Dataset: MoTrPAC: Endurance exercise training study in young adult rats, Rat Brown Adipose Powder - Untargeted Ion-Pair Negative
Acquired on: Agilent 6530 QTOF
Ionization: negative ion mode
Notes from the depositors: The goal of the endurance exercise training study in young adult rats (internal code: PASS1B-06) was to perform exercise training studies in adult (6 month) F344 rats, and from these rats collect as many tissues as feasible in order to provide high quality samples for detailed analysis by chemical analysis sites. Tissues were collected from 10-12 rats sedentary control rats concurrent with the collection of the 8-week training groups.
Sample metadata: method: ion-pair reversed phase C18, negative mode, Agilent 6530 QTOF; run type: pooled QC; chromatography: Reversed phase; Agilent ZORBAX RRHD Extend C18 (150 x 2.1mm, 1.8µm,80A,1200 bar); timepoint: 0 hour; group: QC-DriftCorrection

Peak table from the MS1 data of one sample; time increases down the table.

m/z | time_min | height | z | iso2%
817.027 | 6.62 | 1.9e3 | - | -
676.960 | 6.62 | 1.8e3 | - | -
361.072 | 6.64 | 9.1e3 | 1 | 37
283.068 | 6.64 | 5.8e3 | - | -
407.173 | 6.64 | 4.4e3 | - | -
323.041 | 6.64 | 3.9e3 | - | -
543.048 | 6.64 | 3.6e3 | - | -
315.096 | 6.64 | 3.3e3 | - | -
767.107 | 6.64 | 2.8e3 | - | -
287.079 | 6.64 | 2.7e3 | - | -
196.896 | 6.64 | 2.6e3 | - | -
301.055 | 6.64 | 2.5e3 | - | -
774.937 | 6.64 | 2.2e3 | - | -
307.067 | 6.64 | 2.1e3 | - | -
740.969 | 6.64 | 2.1e3 | - | -
527.012 | 6.64 | 2.1e3 | - | -
598.981 | 6.64 | 2.0e3 | - | -
426.022 | 6.64 | 2.0e3 | - | -
599.029 | 6.64 | 2.0e3 | - | -
711.165 | 6.64 | 1.9e3 | - | -
115.921 | 6.64 | 1.8e3 | - | -
285.086 | 6.65 | 9.4e3 | - | -
443.075 | 6.65 | 7.6e3 | - | -
429.154 | 6.65 | 4.8e3 | 1 | 61
276.941 | 6.65 | 4.1e3 | - | -
398.981 | 6.65 | 3.4e3 | - | -
509.084 | 6.65 | 3.4e3 | - | -
381.037 | 6.65 | 3.2e3 | - | -
605.049 | 6.65 | 3.2e3 | - | -
505.140 | 6.65 | 3.0e3 | - | -
473.083 | 6.65 | 2.8e3 | - | -
367.088 | 6.65 | 2.6e3 | - | -
583.060 | 6.65 | 2.6e3 | - | -
399.025 | 6.65 | 2.4e3 | - | -
561.078 | 6.65 | 2.3e3 | - | -
421.011 | 6.65 | 2.2e3 | - | -
92.929 | 6.65 | 2.2e3 | - | -
130.945 | 6.67 | 8.0e3 | - | -
299.006 | 6.67 | 5.4e3 | - | -
141.017 | 6.67 | 4.9e3 | - | -
381.009 | 6.67 | 4.5e3 | - | -
132.924 | 6.67 | 3.3e3 | - | -
423.023 | 6.67 | 3.2e3 | - | -
379.043 | 6.67 | 3.2e3 | - | -
461.046 | 6.67 | 3.1e3 | - | -
117.929 | 6.67 | 2.4e3 | - | -
445.066 | 6.67 | 2.4e3 | - | -
1051.947 | 6.67 | 2.2e3 | - | -
59.014 | 6.69 | 6.3e3 | - | -
300.039 | 6.69 | 5.5e3 | - | -
385.050 | 6.69 | 3.0e3 | - | -
103.041 | 6.69 | 2.9e3 | - | -
417.007 | 6.69 | 2.8e3 | - | -
401.025 | 6.69 | 2.2e3 | - | -
514.984 | 6.69 | 2.1e3 | - | -
350.978 | 6.70 | 7.5e3 | - | -
397.078 | 6.70 | 5.7e3 | - | -
647.014 | 6.70 | 5.4e3 | - | -
484.959 | 6.70 | 5.3e3 | - | -
274.991 | 6.70 | 4.6e3 | - | -
550.995 | 6.70 | 4.6e3 | - | -
432.982 | 6.70 | 3.8e3 | - | -
421.068 | 6.70 | 3.8e3 | - | -
283.020 | 6.70 | 3.2e3 | - | -
290.965 | 6.70 | 3.1e3 | - | -
335.012 | 6.70 | 2.8e3 | - | -
735.027 | 6.70 | 2.2e3 | - | -
310.925 | 6.70 | 2.1e3 | - | -
678.957 | 6.70 | 2.1e3 | - | -
294.936 | 6.70 | 1.9e3 | - | -
1028.985 | 6.70 | 1.9e3 | - | -
386.984 | 6.72 | 9.6e3 | 1 | -
268.977 | 6.72 | 6.1e3 | - | -
713.047 | 6.72 | 4.8e3 | - | -
1007.005 | 6.72 | 4.4e3 | 1 | -
752.993 | 6.72 | 3.8e3 | - | -
834.994 | 6.72 | 3.7e3 | - | -
1013.023 | 6.72 | 3.7e3 | - | -
641.000 | 6.72 | 3.5e3 | - | -
1079.055 | 6.72 | 3.4e3 | - | -
907.044 | 6.72 | 3.2e3 | - | -
437.056 | 6.72 | 2.4e3 | - | -
850.970 | 6.72 | 2.3e3 | - | -
1095.018 | 6.72 | 2.0e3 | - | -
841.005 | 6.72 | 2.0e3 | - | -
819.027 | 6.74 | 7.9e3 | 1 | -
1185.036 | 6.74 | 5.2e3 | 1 | -
656.974 | 6.74 | 4.8e3 | - | -
1016.968 | 6.74 | 4.5e3 | 1 | -
1110.987 | 6.74 | 4.1e3 | - | -
916.997 | 6.74 | 3.8e3 | - | -
813.012 | 6.74 | 3.7e3 | 1 | -
940.974 | 6.74 | 3.7e3 | - | -
380.976 | 6.74 | 3.5e3 | - | -
885.062 | 6.74 | 3.3e3 | - | -
288.944 | 6.74 | 2.8e3 | - | -
844.955 | 6.74 | 2.6e3 | - | -
1118.999 | 6.74 | 2.5e3 | 1 | -
1038.949 | 6.74 | 2.5e3 | - | -
570.283 | 6.74 | 2.3e3 | - | -
398.940 | 6.75 | 9.3e3 | - | -
634.992 | 6.75 | 8.9e3 | - | -
1179.020 | 6.75 | 6.9e3 | 1 | -
1108.978 | 6.75 | 6.9e3 | - | -
742.967 | 6.75 | 6.9e3 | 1 | 56
914.981 | 6.75 | 6.7e3 | 1 | -
925.006 | 6.75 | 6.6e3 | 1 | -
985.024 | 6.75 | 4.7e3 | 1 | -
250.973 | 6.75 | 4.5e3 | - | -
822.971 | 6.75 | 4.2e3 | - | -
400.936 | 6.75 | 4.2e3 | - | -
936.964 | 6.75 | 4.1e3 | 1 | -
1163.053 | 6.75 | 3.7e3 | - | -
592.936 | 6.75 | 3.7e3 | - | -
1188.982 | 6.75 | 3.5e3 | 1 | -
464.920 | 6.75 | 3.5e3 | - | -
1130.959 | 6.75 | 3.4e3 | - | -
994.986 | 6.75 | 3.2e3 | - | -
1194.994 | 6.75 | 3.2e3 | - | -
1001.002 | 6.75 | 3.2e3 | - | -
1083.987 | 6.75 | 3.2e3 | - | -
650.959 | 6.75 | 2.7e3 | - | -
1157.035 | 6.75 | 2.7e3 | - | -
1034.943 | 6.75 | 2.6e3 | - | -
642.917 | 6.75 | 2.5e3 | - | -
1196.995 | 6.75 | 2.3e3 | - | -
840.945 | 6.75 | 1.9e3 | - | -
668.932 | 6.75 | 1.9e3 | - | -
466.903 | 6.75 | 1.9e3 | - | -
226.926 | 6.75 | 1.8e3 | - | -
1112.987 | 6.77 | 7.2e3 | 1 | 21
828.988 | 6.77 | 6.6e3 | 1 | 22
286.948 | 6.77 | 6.0e3 | - | -
574.965 | 6.77 | 4.9e3 | - | -
470.900 | 6.77 | 4.8e3 | - | -
1022.982 | 6.77 | 3.8e3 | 1 | 55
467.900 | 6.77 | 3.3e3 | - | -
764.950 | 6.77 | 3.1e3 | - | -
420.922 | 6.77 | 2.9e3 | - | -
666.058 | 6.77 | 2.6e3 | - | -
468.901 | 6.77 | 2.5e3 | - | -
458.962 | 6.77 | 2.4e3 | - | -
178.884 | 6.77 | 2.2e3 | - | -
472.904 | 6.77 | 2.2e3 | - | -
1106.975 | 6.77 | 1.9e3 | - | -
640.915 | 6.77 | 1.8e3 | - | -
746.977 | 6.78 | 7.6e3 | 1 | 15
253.009 | 6.78 | 6.8e3 | - | -
328.996 | 6.78 | 4.8e3 | - | -
1132.960 | 6.78 | 2.2e3 | - | -
478.946 | 6.78 | 2.1e3 | - | -
553.988 | 6.78 | 2.1e3 | - | -
502.988 | 6.80 | 5.3e3 | - | -
504.984 | 6.80 | 2.9e3 | - | -
768.961 | 6.80 | 2.0e3 | - | -
373.024 | 6.82 | 6.1e3 | - | -
435.021 | 6.82 | 6.0e3 | - | -
506.997 | 6.82 | 5.2e3 | - | -
482.102 | 6.82 | 3.3e3 | - | -
352.955 | 6.82 | 3.3e3 | - | -
437.018 | 6.82 | 3.0e3 | - | -
513.015 | 6.82 | 2.6e3 | - | -
679.009 | 6.82 | 2.3e3 | - | -
580.983 | 6.82 | 2.2e3 | - | -
946.987 | 6.82 | 1.8e3 | - | -
491.031 | 6.83 | 9.9e3 | 1 | -
367.054 | 6.83 | 8.7e3 | - | -
263.007 | 6.83 | 8.2e3 | - | -
349.080 | 6.83 | 7.4e3 | - | -
332.970 | 6.83 | 5.6e3 | - | -
379.038 | 6.83 | 5.2e3 | - | -
439.030 | 6.83 | 5.0e3 | - | -
445.049 | 6.83 | 4.7e3 | - | -
395.003 | 6.83 | 4.5e3 | - | -
457.002 | 6.83 | 4.3e3 | - | -
369.049 | 6.83 | 3.5e3 | - | -
313.004 | 6.83 | 3.2e3 | - | -
265.004 | 6.83 | 3.2e3 | - | -
319.017 | 6.83 | 3.1e3 | - | -
458.997 | 6.83 | 2.4e3 | - | -
434.348 | 6.83 | 2.3e3 | - | -
561.049 | 6.83 | 2.2e3 | - | -
305.055 | 6.85 | 6.2e3 | - | -
261.029 | 6.85 | 5.2e3 | - | -
543.076 | 6.85 | 5.0e3 | - | -
431.084 | 6.85 | 4.6e3 | - | -
387.057 | 6.85 | 4.3e3 | - | -
389.034 | 6.85 | 4.1e3 | - | -
565.057 | 6.85 | 3.5e3 | - | -
844.098 | 6.85 | 3.3e3 | - | -
185.043 | 6.85 | 3.0e3 | - | -
583.030 | 6.85 | 3.0e3 | - | -
218.981 | 6.85 | 2.7e3 | - | -
1060.069 | 6.85 | 2.7e3 | 1 | -
300.983 | 6.85 | 2.0e3 | - | -
454.087 | 6.87 | 7.3e3 | - | -
694.066 | 6.87 | 5.5e3 | 1 | -
866.078 | 6.87 | 3.8e3 | - | -
688.050 | 6.87 | 3.3e3 | - | -
792.042 | 6.87 | 2.9e3 | - | -
